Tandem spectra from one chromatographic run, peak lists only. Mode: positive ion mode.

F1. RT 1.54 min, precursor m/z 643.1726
349.0489 100
166.0866 85
295.1294 48
120.0810 32
331.0381 32
277.1188 30
304.0509 19
390.0755 19
350.0525 11
278.1028 11
305.0576 9
303.0432 8
276.0563 8
287.0488 7
296.1333 5
259.1086 5
167.0899 5
367.0583 5
385.0855 5

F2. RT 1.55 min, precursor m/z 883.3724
295.1294 100
166.0866 59
120.0810 13
296.1329 9
278.1028 5

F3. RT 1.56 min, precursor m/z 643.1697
349.0489 100
166.0866 76
295.1295 47
331.0383 33
277.1188 26
120.0811 25
304.0511 19
390.0758 18
350.0520 11
305.0579 10
278.1028 8
276.0560 8
287.0486 8
303.0434 8
385.0848 5
259.1083 5

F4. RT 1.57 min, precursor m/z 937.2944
349.0489 100
295.1294 64
166.0867 46
304.0509 34
277.1188 26
390.0752 23
514.1284 18
643.1711 18
331.0383 16
120.0810 12
385.0862 9
350.0539 9
305.0557 7
367.0593 6
625.1632 5
607.1502 5
276.0550 4

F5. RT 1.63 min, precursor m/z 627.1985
351.0871 100
333.0761 69
374.1030 43
352.0904 9
334.0800 6
498.1545 6
222.0442 6
166.0865 5
462.1193 4
369.1129 4

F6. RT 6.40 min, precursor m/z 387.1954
331.1311 100
105.0701 20
175.0158 14
119.0494 13
275.0685 10
332.1343 9
387.1942 7
231.0785 5

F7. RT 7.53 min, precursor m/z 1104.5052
924.4628 100
547.1007 91
684.2177 70
968.4899 48
375.0157 46
627.1960 43
499.1371 40
591.1283 22
393.0269 14
538.1484 14
864.4423 14
969.4940 12
925.4642 12
483.1422 12
439.1157 12
1060.4808 11
347.0211 11
349.0359 11
567.1758 10
1000.4563 10
624.1956 10
610.1916 8

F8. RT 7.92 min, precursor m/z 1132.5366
952.4938 100
547.1005 92
684.2181 62
375.0153 46
627.1957 39
996.5217 33
499.1369 26
393.0259 19
483.1407 17
1088.5057 16
591.1279 16
953.4958 15
538.1479 15
610.1934 11
997.5188 11
363.0758 11
347.0207 10
1132.5321 10
567.1752 10
349.0358 10
548.1039 10
506.0732 10

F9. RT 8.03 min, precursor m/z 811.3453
445.0577 100
399.0521 67
811.3467 25
427.0471 14
446.0604 9
400.0556 6

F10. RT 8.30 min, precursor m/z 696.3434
581.2440 100
637.3067 31
525.1810 31
554.4871 25
582.2473 16
555.4904 10
638.3096 6

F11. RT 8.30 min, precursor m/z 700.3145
659.2888 100
660.2920 21
700.3153 14

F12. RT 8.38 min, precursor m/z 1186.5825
547.1003 100
1006.5405 98
684.2173 83
375.0156 56
627.1959 49
499.1366 41
1050.5692 39
591.1293 23
393.0260 22
1007.5494 22
538.1467 19
483.1418 18
450.1075 16
349.0356 15
1142.5546 15
506.0739 13
1082.5344 13
1051.5684 13
529.0909 11
460.0678 10
1124.5481 10
728.2421 10

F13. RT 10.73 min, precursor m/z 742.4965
699.4579 100
601.4799 61
164.0086 34
120.9663 22
700.4619 21
331.2613 20
427.2228 20
579.4986 17
742.4998 16
602.4838 12
600.5057 7
579.5363 7
619.4903 6
578.5236 5
580.5005 5
441.2381 5

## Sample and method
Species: Streptomyces sp.
Instrument: Q Exactive
Medium: ISP-2 agar
Method: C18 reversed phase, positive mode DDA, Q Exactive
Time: 14 days
Material: culture extract
Extract: methanol
Study: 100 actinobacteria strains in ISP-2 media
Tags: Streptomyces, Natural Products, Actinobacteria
